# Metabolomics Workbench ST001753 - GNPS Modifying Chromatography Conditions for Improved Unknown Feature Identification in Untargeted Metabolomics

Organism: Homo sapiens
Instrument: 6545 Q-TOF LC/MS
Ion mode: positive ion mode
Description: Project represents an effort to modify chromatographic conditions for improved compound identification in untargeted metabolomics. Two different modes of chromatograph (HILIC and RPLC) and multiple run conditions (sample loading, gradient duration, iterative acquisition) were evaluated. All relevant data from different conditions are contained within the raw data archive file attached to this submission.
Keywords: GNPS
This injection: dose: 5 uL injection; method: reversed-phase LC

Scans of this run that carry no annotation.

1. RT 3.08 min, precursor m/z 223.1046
205.092 , 17 | 124.104 , 2 | 124.065 , 7 | 124.041 , 51 | 118.062 , 14 | 110.028 , 50 | 97.963 , 14 | 85.005 , 3 | 84.980 , 9 | 84.954 , 100 | 80.960 , 20

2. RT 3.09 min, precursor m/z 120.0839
103.050 , 100 | 93.065 , 11 | 91.049 , 20 | 77.034 , 45 | 42.030 , 3

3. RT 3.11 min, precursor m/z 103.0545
103.055 , 16 | 77.039 , 100 | 51.024 , 12

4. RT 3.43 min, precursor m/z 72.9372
72.937 , 78 | 57.057 , 6 | 55.935 , 100 | 45.053 , 2 | 45.034 , 4 | 44.992 , 10 | 44.979 , 3 | 44.050 , 10 | 42.034 , 8

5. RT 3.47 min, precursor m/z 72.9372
72.937 , 100 | 57.058 , 20 | 55.935 , 77 | 55.055 , 6 | 45.033 , 4 | 44.997 , 5 | 44.048 , 2 | 42.034 , 9

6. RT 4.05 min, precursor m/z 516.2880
516.287 , 100 | 505.797 , 6 | 470.941 , 5 | 403.195 , 4 | 399.852 , 3 | 386.171 , 5 | 335.086 , 3 | 327.148 , 2 | 270.128 , 53 | 269.126 , 45 | 247.143 , 4 | 211.054 , 13 | 210.050 , 9 | 189.102 , 4 | 185.137 , 4 | 182.061 , 5 | 129.110 , 2 | 84.083 , 2

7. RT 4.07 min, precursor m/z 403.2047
403.201 , 100 | 386.182 , 32 | 367.799 , 13 | 326.144 , 17 | 318.135 , 12 | 272.135 , 25 | 269.125 , 42 | 251.022 , 15 | 230.809 , 18 | 211.084 , 15 | 210.049 , 25 | 182.057 , 16 | 175.118 , 21 | 131.128 , 18 | 125.032 , 25 | 114.101 , 13 | 70.064 , 38 | 44.048 , 20

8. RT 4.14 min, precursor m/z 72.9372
72.937 , 100 | 57.058 , 10 | 56.964 , 3 | 55.935 , 67 | 55.055 , 4 | 46.065 , 4 | 45.034 , 8 | 44.996 , 6 | 44.051 , 8 | 41.026 , 2

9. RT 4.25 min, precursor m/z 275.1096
275.109 , 100 | 256.902 , 10 | 244.980 , 24 | 234.992 , 73 | 228.912 , 15 | 217.099 , 6 | 186.948 , 9 | 183.094 , 13 | 179.044 , 35 | 170.865 , 14 | 166.871 , 27 | 158.903 , 11 | 140.913 , 7 | 135.036 , 7 | 132.011 , 6 | 124.052 , 9 | 124.036 , 23 | 88.037 , 23

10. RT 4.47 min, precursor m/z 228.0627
228.060 , 20 | 210.961 , 17 | 193.102 , 11 | 172.172 , 8 | 171.019 , 4 | 170.022 , 100 | 168.100 , 23 | 167.856 , 14 | 166.120 , 16 | 158.090 , 9 | 143.909 , 7 | 140.072 , 5 | 122.863 , 18 | 114.948 , 8 | 109.028 , 7 | 86.097 , 35 | 84.045 , 17 | 67.934 , 32

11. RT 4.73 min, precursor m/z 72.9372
72.937 , 100 | 70.066 , 3 | 58.060 , 3 | 57.058 , 3 | 55.935 , 92 | 55.055 , 3 | 53.940 , 4 | 45.034 , 4 | 44.992 , 11 | 43.018 , 5 | 41.038 , 4

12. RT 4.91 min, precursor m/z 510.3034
510.299 , 100 | 492.284 , 13 | 480.678 , 10 | 480.204 , 13 | 479.142 , 18 | 457.540 , 12 | 421.258 , 9 | 399.101 , 9 | 393.254 , 9 | 316.956 , 14 | 284.197 , 14 | 251.147 , 38 | 234.123 , 14 | 223.155 , 22 | 178.132 , 21 | 141.100 , 15 | 139.086 , 9 | 110.070 , 37

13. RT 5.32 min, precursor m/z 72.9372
72.937 , 100 | 70.064 , 3 | 56.966 , 2 | 56.058 , 2 | 55.935 , 52 | 55.055 , 6 | 52.032 , 2 | 45.034 , 28 | 43.983 , 2 | 43.056 , 1 | 43.018 , 2 | 42.034 , 5 | 41.463 , 1 | 41.039 , 5

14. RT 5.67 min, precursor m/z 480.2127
463.184 , 73 | 435.180 , 54 | 434.706 , 42 | 412.001 , 73 | 411.934 , 54 | 401.887 , 59 | 347.118 , 86 | 344.668 , 41 | 332.042 , 48 | 286.125 , 100 | 285.123 , 94 | 266.147 , 79 | 253.910 , 43 | 252.132 , 84 | 228.099 , 57 | 215.026 , 47 | 187.093 , 75 | 70.063 , 46

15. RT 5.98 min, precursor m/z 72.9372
72.937 , 100 | 55.935 , 66 | 45.035 , 10 | 44.993 , 3 | 43.054 , 2 | 43.018 , 3 | 42.033 , 2

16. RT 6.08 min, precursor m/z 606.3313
606.330 , 100 | 559.354 , 4 | 550.289 , 14 | 549.787 , 24 | 438.231 , 3 | 437.227 , 10 | 296.151 , 3 | 252.154 , 8 | 251.150 , 69 | 234.123 , 25 | 224.155 , 3 | 223.153 , 9 | 207.162 , 3 | 175.119 , 4 | 167.064 , 3 | 166.060 , 30 | 110.071 , 13 | 86.097 , 3

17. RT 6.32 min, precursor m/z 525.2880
525.287 , 100 | 506.832 , 2 | 498.247 , 9 | 495.697 , 2 | 465.929 , 3 | 443.092 , 6 | 350.931 , 4 | 350.267 , 1 | 336.268 , 2 | 333.184 , 7 | 325.871 , 1 | 322.088 , 2 | 308.100 , 8 | 260.930 , 2 | 235.104 , 12 | 182.084 , 2 | 120.081 , 10 | 70.065 , 9

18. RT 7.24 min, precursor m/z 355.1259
355.124 , 16 | 337.022 , 11 | 323.097 , 100 | 294.300 , 12 | 294.030 , 7 | 294.006 , 10 | 280.115 , 6 | 279.109 , 73 | 255.148 , 7 | 228.168 , 12 | 185.067 , 7 | 175.116 , 10 | 172.077 , 8 | 98.962 , 7 | 97.065 , 12 | 81.029 , 10 | 73.047 , 9 | 60.079 , 8

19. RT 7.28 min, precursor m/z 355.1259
340.098 , 35 | 323.101 , 69 | 319.165 , 43 | 310.100 , 47 | 287.753 , 43 | 280.780 , 49 | 279.114 , 37 | 269.934 , 50 | 255.109 , 40 | 233.043 , 69 | 226.891 , 55 | 211.055 , 100 | 202.081 , 72 | 193.097 , 38 | 189.053 , 36 | 172.857 , 68 | 110.072 , 49 | 73.046 , 47

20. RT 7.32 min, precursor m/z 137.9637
104.051 , 18 | 98.113 , 9 | 96.052 , 6 | 93.052 , 35 | 82.074 , 37 | 81.937 , 100 | 77.040 , 28 | 55.935 , 30 | 55.055 , 52 | 52.949 , 34

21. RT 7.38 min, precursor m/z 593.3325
593.333 , 100 | 586.865 , 5 | 575.191 , 2 | 526.804 , 3 | 497.137 , 3 | 488.764 , 2 | 470.253 , 3 | 469.253 , 13 | 468.245 , 10 | 422.165 , 2 | 417.240 , 13 | 412.734 , 7 | 377.112 , 2 | 355.071 , 8 | 344.173 , 14 | 343.165 , 3 | 281.051 , 5 | 73.045 , 4

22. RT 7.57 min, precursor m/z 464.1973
297.123 , 22 | 289.161 , 8 | 288.159 , 100 | 203.070 , 22 | 137.060 , 4

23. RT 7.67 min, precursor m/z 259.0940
259.092 , 100 | 241.068 , 9 | 231.089 , 6 | 230.825 , 4 | 217.921 , 5 | 213.075 , 50 | 184.859 , 6 | 178.027 , 4 | 169.871 , 4 | 168.862 , 5 | 165.873 , 10 | 164.871 , 24 | 145.097 , 6 | 136.874 , 7 | 119.050 , 6 | 96.936 , 6 | 84.938 , 10 | 81.950 , 7

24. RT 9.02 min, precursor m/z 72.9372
72.938 , 100 | 55.935 , 90 | 55.054 , 4 | 45.034 , 17 | 44.050 , 2 | 43.984 , 2

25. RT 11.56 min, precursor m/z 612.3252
545.337 , 12 | 544.336 , 100 | 485.263 , 17 | 463.221 , 6 | 104.107 , 36

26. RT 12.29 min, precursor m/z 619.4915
619.491 , 100 | 340.254 , 1 | 339.250 , 10 | 46.065 , 1

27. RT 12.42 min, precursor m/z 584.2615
584.257 , 62 | 567.470 , 4 | 525.330 , 6 | 431.283 , 4 | 402.175 , 6 | 348.242 , 4 | 299.138 , 100 | 298.127 , 5 | 297.126 , 5 | 286.131 , 11 | 263.140 , 4 | 221.149 , 5 | 175.147 , 5 | 173.133 , 7 | 160.088 , 6 | 157.100 , 7 | 104.106 , 10 | 89.060 , 4

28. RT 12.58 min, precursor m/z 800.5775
800.576 , 7 | 783.571 , 18 | 782.567 , 100 | 219.173 , 9 | 185.076 , 2 | 184.073 , 55

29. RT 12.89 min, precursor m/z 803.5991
786.584 , 10 | 785.586 , 100 | 185.076 , 9 | 184.073 , 64

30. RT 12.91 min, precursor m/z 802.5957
802.595 , 7 | 785.587 , 26 | 784.583 , 100 | 697.525 , 2 | 184.073 , 85
